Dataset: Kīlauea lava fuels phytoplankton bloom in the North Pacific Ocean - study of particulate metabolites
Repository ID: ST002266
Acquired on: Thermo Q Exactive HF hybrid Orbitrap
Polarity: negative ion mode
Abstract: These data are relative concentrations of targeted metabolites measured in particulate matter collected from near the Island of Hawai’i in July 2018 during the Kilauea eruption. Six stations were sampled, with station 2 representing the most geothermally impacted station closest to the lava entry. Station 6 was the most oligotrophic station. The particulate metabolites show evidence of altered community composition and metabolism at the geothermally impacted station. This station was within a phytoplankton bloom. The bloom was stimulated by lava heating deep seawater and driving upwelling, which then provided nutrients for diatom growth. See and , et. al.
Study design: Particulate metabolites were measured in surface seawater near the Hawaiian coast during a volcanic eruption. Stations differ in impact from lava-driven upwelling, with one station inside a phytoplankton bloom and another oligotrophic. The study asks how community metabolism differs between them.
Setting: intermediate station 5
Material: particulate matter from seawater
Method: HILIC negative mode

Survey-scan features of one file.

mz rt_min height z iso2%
550.744 14.58 5.1e5 - -
96.909 14.60 4.8e5 - -
414.829 14.61 5.7e5 - -
96.921 14.61 4.4e5 - -
194.228 14.64 3.6e5 - -
96.942 14.69 2.4e6 - -
96.714 14.69 2.0e6 - -
97.205 14.69 2.0e6 - -
60.983 14.69 6.3e5 - -
97.047 14.69 5.5e5 - -
61.115 14.69 4.6e5 - -
97.009 14.69 4.0e5 - -
60.869 14.69 3.7e5 - -
331.842 14.70 4.6e5 - -
254.895 14.72 4.6e5 - -
96.870 14.75 6.7e5 - -
436.798 14.76 4.7e5 - -
254.871 14.76 3.5e5 - -
218.894 14.78 1.7e6 - -
262.903 14.87 7.6e5 - -
114.935 14.87 4.1e5 - -
217.897 14.88 1.4e6 - -
252.874 14.88 6.2e5 - -
232.874 14.90 2.1e6 - -
255.233 14.91 6.0e5 - -
60.992 14.93 3.8e8 - -
216.897 14.93 8.1e6 - -
336.834 14.96 6.9e5 - -
106.040 14.98 9.0e5 - -
138.937 15.02 1.2e6 - -
80.964 15.02 5.2e5 - -
125.899 15.02 4.5e5 - -
60.869 15.02 4.4e5 - -
214.071 15.04 2.8e6 - -
60.008 15.04 1.1e6 - -
272.855 15.04 4.1e5 - -
136.939 15.05 9.6e6 - -
118.941 15.05 4.6e5 - -
339.905 15.05 4.5e5 - -
156.903 15.05 3.9e5 - -
214.080 15.07 3.7e5 - -
283.265 15.08 3.4e5 - -
152.917 15.10 2.5e6 - -
154.905 15.10 7.1e5 - -
256.877 15.10 5.0e5 - -
103.998 15.10 4.6e5 - -
137.940 15.11 1.6e6 1 -
62.996 15.13 4.1e6 - -
164.934 15.14 9.2e5 - -
60.983 15.14 6.6e5 - -
210.908 15.14 3.9e5 - -
61.001 15.17 5.9e5 - -
346.872 15.17 4.7e5 - -
132.983 15.25 9.9e5 - -
132.983 15.31 1.0e6 - -
348.870 15.37 3.7e5 - -
60.983 15.39 5.0e5 - -
102.988 15.45 6.8e5 - -
61.001 15.47 6.0e5 - -
106.040 15.51 7.5e5 - -
83.024 15.51 3.5e5 - -
116.927 15.56 5.1e5 - -
92.959 15.60 4.5e5 - -
106.040 15.62 1.1e6 - -
83.024 15.62 4.5e5 - -
116.927 15.68 1.7e6 - -
60.983 15.68 5.8e5 - -
62.996 15.73 3.8e6 - -
61.001 15.78 5.2e5 - -
60.983 15.79 5.3e5 - -
60.869 15.81 3.7e5 - -
106.040 15.87 5.2e5 - -
238.870 15.88 3.7e5 - -
60.983 15.90 5.5e5 - -
114.935 15.90 4.0e5 - -
240.871 15.91 5.4e5 - -
194.931 15.91 3.5e5 - -
249.977 15.99 4.0e5 - -
60.983 16.01 6.2e5 - -
106.040 16.02 8.9e5 - -
134.981 16.02 4.5e5 - -
75.993 16.09 8.9e5 - -
61.001 16.15 5.8e5 - -
60.983 16.27 5.6e5 - -
134.894 16.29 3.6e5 - -
106.040 16.30 6.1e5 - -
94.979 16.32 1.7e6 - -
106.040 16.41 8.4e5 - -
107.035 16.41 4.0e5 - -
194.905 16.47 6.8e5 - -
94.979 16.49 1.6e6 - -
60.983 16.53 6.1e5 - -
116.927 16.56 4.6e6 - -
106.040 16.61 7.4e5 - -
60.869 16.61 3.5e5 - -
117.928 16.69 5.4e5 - -
60.983 16.70 5.0e5 - -
106.040 16.90 7.7e5 - -
60.983 16.90 5.8e5 - -
60.869 16.90 4.2e5 - -
107.035 16.92 3.8e5 - -
346.872 16.96 4.2e5 - -
348.870 16.99 3.5e5 - -
106.040 17.01 4.7e5 - -
60.983 17.02 5.1e5 - -
60.869 17.02 3.9e5 - -
60.983 17.16 5.8e5 - -
114.935 17.18 3.5e5 - -
106.040 17.19 4.9e5 - -
60.869 17.24 3.8e5 - -
106.040 17.32 6.1e5 - -
102.988 17.35 9.2e5 - -
209.009 17.36 6.7e5 1 -
116.927 17.39 8.3e6 - -
117.928 17.39 9.4e5 - -
99.925 17.39 5.4e5 - -
134.894 17.39 5.1e5 - -
194.905 17.41 1.2e6 - -
114.933 17.41 4.2e5 - -
60.983 17.44 5.7e5 - -
60.869 17.55 4.0e5 - -
62.996 17.58 4.0e6 - -
60.983 17.65 5.1e5 - -
60.983 17.73 4.6e5 - -
60.983 17.85 5.7e5 - -
173.104 17.87 4.4e5 - -
106.040 18.01 2.6e6 - -
83.024 18.01 7.9e5 - -
109.040 18.01 7.8e5 - -
107.035 18.01 5.7e5 - -
91.029 18.01 4.3e5 - -
60.869 18.01 3.6e5 - -
337.906 18.07 9.5e5 - -
60.983 18.07 6.1e5 - -
125.899 18.07 3.6e5 - -
133.984 18.08 5.4e5 - -
60.008 18.10 1.1e6 - -
102.988 18.16 9.0e5 - -
346.872 18.19 3.5e5 - -
106.040 18.21 2.1e6 - -
107.035 18.21 8.6e5 - -
83.024 18.21 7.0e5 - -
109.040 18.21 5.7e5 - -
61.001 18.33 6.2e5 - -
107.035 18.33 3.6e5 - -
114.935 18.34 3.5e5 - -
60.869 18.36 3.7e5 - -
60.983 18.37 7.0e5 - -
107.035 18.44 3.6e5 - -
94.979 18.45 1.4e6 - -
106.040 18.50 8.3e5 - -
60.870 18.51 3.6e5 - -
61.001 18.54 6.3e5 - -
76.990 18.60 1.1e6 - -
132.983 18.62 1.8e6 - -
60.983 18.62 5.8e5 - -
114.935 18.62 3.8e5 - -
107.035 18.68 4.1e5 - -
102.988 18.70 8.6e5 - -
76.990 18.83 1.1e6 - -
60.983 18.83 5.8e5 - -
116.927 18.85 7.9e5 - -
106.040 18.85 7.2e5 - -
61.115 18.90 4.1e5 - -
60.869 18.90 3.7e5 - -
238.892 18.91 8.4e5 - -
61.996 18.91 5.5e5 - -
114.935 18.97 3.6e5 - -
60.983 19.03 5.9e5 - -
83.024 19.03 5.7e5 - -
109.040 19.03 5.2e5 - -
80.964 19.03 4.9e5 - -
106.040 19.05 1.1e6 - -
107.035 19.05 5.3e5 - -
60.869 19.25 3.5e5 - -
60.983 19.28 4.8e5 - -
107.035 19.28 4.2e5 - -
106.040 19.31 1.5e6 - -
83.024 19.31 5.3e5 - -
109.040 19.31 5.0e5 - -
60.983 19.37 5.9e5 - -
60.869 19.42 3.4e5 - -
106.040 19.50 1.3e6 - -
107.035 19.50 4.8e5 - -
109.040 19.50 4.5e5 - -
83.024 19.50 4.4e5 - -
76.990 19.51 1.2e6 - -
60.983 19.53 6.2e5 - -
114.935 19.56 3.5e5 - -
61.001 19.80 4.5e5 - -
61.115 19.82 4.5e5 - -
60.869 19.82 4.2e5 - -
106.040 19.94 1.3e6 - -
107.035 19.94 6.5e5 - -
116.927 20.00 7.2e5 - -
102.988 20.06 9.4e5 - -
134.981 20.09 5.7e5 - -
60.869 20.11 3.5e5 - -
114.935 20.17 3.7e5 - -
62.996 20.23 4.4e6 - -
